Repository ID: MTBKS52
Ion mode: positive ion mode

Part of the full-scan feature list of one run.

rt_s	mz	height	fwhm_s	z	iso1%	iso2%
623	353.247	1.1e2	8	-	-	-
625	158.960	7.5e1	3	-	-	-
627	353.251	1.3e2	15	-	-	-
628	699.293	1.4e2	17	1	39	19
630	158.962	8.0e1	18	-	-	-
632	476.242	7.0e1	14	-	-	-
634	699.303	1.1e2	6	-	-	-
635	518.287	1.5e2	12	-	-	-
646	158.964	6.6e1	3	-	-	-
650	158.961	7.2e1	63	-	-	-
651	277.205	9.5e1	13	1	21	-
660	277.207	6.3e1	5	-	-	-
661	527.201	5.9e1	9	-	-	-
662	333.225	1.8e2	7	-	-	-
664	478.260	2.4e2	27	-	-	-
665	333.227	1.3e2	22	-	-	-
666	333.225	1.4e2	6	-	-	-
667	520.300	5.0e2	27	1	33	-
671	277.208	6.0e1	10	-	-	-
671	579.242	5.9e1	6	-	-	-
672	353.250	8.5e1	13	-	-	-
675	522.258	7.4e1	9	1	27	-
679	333.223	9.8e1	8	-	-	-
681	479.265	6.1e1	17	-	-	-
683	335.243	1.1e2	16	-	-	-
687	353.249	1.2e2	14	-	-	-
687	537.264	1.0e2	13	-	-	-
691	478.263	7.5e1	6	-	-	-
700	478.263	6.2e1	5	-	-	-
723	496.302	2.0e2	9	-	-	-
725	497.308	6.4e1	12	-	-	-
743	522.321	7.9e1	6	-	-	-
768	337.258	5.8e1	4	-	-	-
781	139.991	6.1e1	9	-	-	-
794	337.259	6.9e1	7	-	-	-
804	505.220	9.7e1	4	-	-	-
806	465.231	9.3e1	19	-	-	-
807	311.243	2.7e2	39	-	-	-
807	447.221	7.6e1	11	-	-	-
807	539.150	6.2e1	12	-	-	-
807	505.214	1.1e2	7	-	-	-
816	447.219	6.1e1	18	-	-	-
822	184.984	6.4e1	12	-	-	-
823	143.962	5.8e1	24	-	-	-
830	184.981	5.9e1	6	-	-	-
841	184.984	6.9e1	16	-	-	-
849	184.985	7.7e1	5	-	-	-
852	733.383	8.2e1	3	-	-	-
855	711.408	7.0e1	4	1	46	-
856	733.389	1.4e2	8	1	48	-
856	711.415	5.9e1	10	1	55	-
857	531.366	1.4e2	12	1	34	-
859	184.986	7.2e1	8	-	-	-
862	184.982	7.2e1	5	-	-	-
872	184.981	6.5e1	5	-	-	-
874	243.876	6.2e1	9	-	-	-
881	184.981	6.7e1	4	-	-	-
883	141.980	6.2e1	8	-	-	-
886	313.257	6.2e1	21	-	-	-
899	141.982	1.1e2	6	-	-	-
905	184.984	1.5e2	44	-	-	-
905	113.019	9.5e1	48	-	-	-
906	186.978	6.5e1	18	-	-	-
906	112.520	1.0e2	41	1	13	-
907	115.969	6.3e1	19	-	-	-
908	111.524	1.6e2	48	-	-	-
908	243.877	9.5e1	29	-	-	-
909	112.018	4.7e2	52	-	-	-
910	143.963	1.3e2	42	-	-	-
910	182.965	5.9e1	10	-	-	-
912	111.019	8.1e2	61	-	-	-
913	100.512	2.3e2	46	-	-	-
913	141.984	1.3e2	39	-	-	-
913	186.978	7.1e1	3	-	-	-
913	100.016	7.1e1	27	-	-	-
914	139.990	2.2e2	50	-	-	-
915	145.958	5.8e1	33	-	-	-
915	507.235	5.9e1	7	-	-	-
918	165.991	6.0e1	7	-	-	-
920	186.978	6.3e1	15	-	-	-
921	427.275	6.8e1	10	-	-	-
927	507.234	6.3e1	23	-	-	-
928	383.252	6.7e1	7	-	-	-
928	140.994	7.9e1	4	-	-	-
933	143.962	9.7e1	15	-	-	-
935	184.983	1.0e2	22	-	-	-
935	524.473	5.8e1	10	-	-	-
936	564.505	6.8e1	23	-	-	-
937	552.504	6.2e1	22	-	-	-
938	566.519	6.3e1	22	1	48	-
939	538.495	6.8e1	13	-	-	-
940	578.521	6.8e1	30	-	-	-
940	636.585	6.0e1	11	-	-	-
941	608.564	6.5e1	14	-	-	-
941	592.534	6.2e1	22	-	-	-
944	141.984	6.4e1	15	-	-	-
944	606.549	7.0e1	16	-	-	-
945	566.524	7.2e1	5	-	-	-
945	554.520	6.1e1	21	-	-	-
945	562.493	5.7e1	3	-	-	-
946	594.551	7.8e1	4	-	-	-
947	564.512	6.7e1	4	-	-	-
947	562.485	6.3e1	6	-	-	-
948	568.528	6.1e1	3	-	-	-
949	618.549	5.7e1	6	-	-	-
951	594.552	7.0e1	5	-	-	-
951	566.514	6.8e1	5	1	53	-
951	632.558	6.2e1	5	1	47	-
952	578.520	7.1e1	6	-	-	-
952	540.510	6.4e1	25	-	-	-
952	566.527	6.4e1	4	-	-	-
952	143.960	5.8e1	6	-	-	-
953	592.528	8.3e1	13	-	-	-
953	620.553	6.4e1	6	-	-	-
954	550.492	5.9e1	12	-	-	-
954	552.502	7.3e1	17	-	-	-
954	578.526	7.2e1	5	-	-	-
954	618.540	6.0e1	4	-	-	-
955	568.528	5.9e1	5	-	-	-
955	634.571	5.8e1	3	-	-	-
956	552.510	7.6e1	21	-	-	-
956	564.504	6.9e1	29	-	-	-
956	143.964	5.8e1	4	-	-	-
957	580.536	7.7e1	25	-	-	-
958	441.289	7.8e1	11	-	-	-
958	184.983	6.3e1	15	-	-	-
958	538.495	6.2e1	13	-	-	-
958	650.606	6.0e1	6	-	-	-
959	937.496	1.3e2	10	1	62	-
959	938.511	7.5e1	9	-	-	-
959	144.983	6.4e1	8	-	-	-
959	566.518	7.8e1	22	-	-	-
960	284.283	8.3e1	6	-	-	-
960	624.582	7.1e1	26	-	-	-
960	590.517	6.6e1	45	-	-	-
960	608.564	6.2e1	6	-	-	-
961	592.537	7.7e1	11	-	-	-
962	606.552	7.3e1	7	-	-	-
962	622.576	6.6e1	27	-	-	-
962	648.593	5.9e1	8	-	-	-
964	616.538	6.0e1	7	-	-	-
964	550.489	5.8e1	9	-	-	-
964	310.295	3.0e2	6	-	-	-
964	580.528	8.5e1	12	-	-	-
965	578.519	8.0e1	19	-	-	-
965	566.525	7.4e1	8	-	-	-
965	311.302	6.7e1	6	-	-	-
965	632.565	6.1e1	4	-	-	-
965	664.606	5.8e1	2	-	-	-
967	578.515	7.4e1	7	1	59	-
967	604.536	6.8e1	31	-	-	-
968	582.548	5.9e1	17	-	-	-
969	568.533	7.4e1	14	-	-	-
970	636.584	6.6e1	26	-	-	-
970	538.488	5.7e1	6	-	-	-
970	632.567	6.6e1	3	-	-	-
971	554.526	6.5e1	8	-	-	-
971	576.505	6.3e1	11	-	-	-
971	550.497	5.7e1	13	-	-	-
973	336.312	7.2e1	4	-	-	-
973	634.571	6.4e1	12	-	-	-
974	664.619	5.8e1	11	-	-	-
974	552.501	6.6e1	4	-	-	-
974	622.572	6.6e1	12	-	-	-
974	550.486	6.1e1	4	-	-	-
975	620.558	7.2e1	28	-	-	-
975	594.549	7.5e1	26	1	58	-
975	562.488	6.7e1	14	-	-	-
975	646.586	5.8e1	4	-	-	-
976	606.543	8.0e1	11	-	-	-
977	618.545	6.6e1	9	-	-	-
977	144.986	7.7e1	21	-	-	-
978	648.586	5.9e1	18	-	-	-
978	580.531	8.0e1	9	1	58	-
978	564.496	5.7e1	5	-	-	-
979	620.565	6.5e1	6	-	-	-
979	566.525	6.8e1	5	-	-	-
980	608.560	7.0e1	18	-	-	-
981	632.551	6.2e1	8	-	-	-
981	578.515	7.1e1	11	-	-	-
982	144.982	7.1e1	6	-	-	-
982	578.509	6.3e1	4	1	57	-
982	634.571	5.8e1	6	1	65	-
982	606.547	7.7e1	11	-	-	-
983	592.532	7.9e1	23	-	-	-
983	552.501	6.6e1	4	-	-	-
983	610.565	6.0e1	3	-	-	-
983	564.501	6.4e1	3	-	-	-
983	648.581	6.2e1	5	-	-	-
984	590.510	5.8e1	7	-	-	-
986	111.024	7.8e1	6	-	-	-
986	144.984	7.5e1	9	-	-	-
987	604.537	6.3e1	6	-	-	-
988	618.547	6.1e1	10	-	-	-
988	578.526	6.3e1	5	-	-	-
989	632.561	7.3e1	9	-	-	-
989	594.547	7.5e1	12	1	58	-
989	580.530	7.1e1	5	-	-	-
990	101.075	1.3e2	82	-	-	-
990	622.567	6.8e1	14	-	-	-
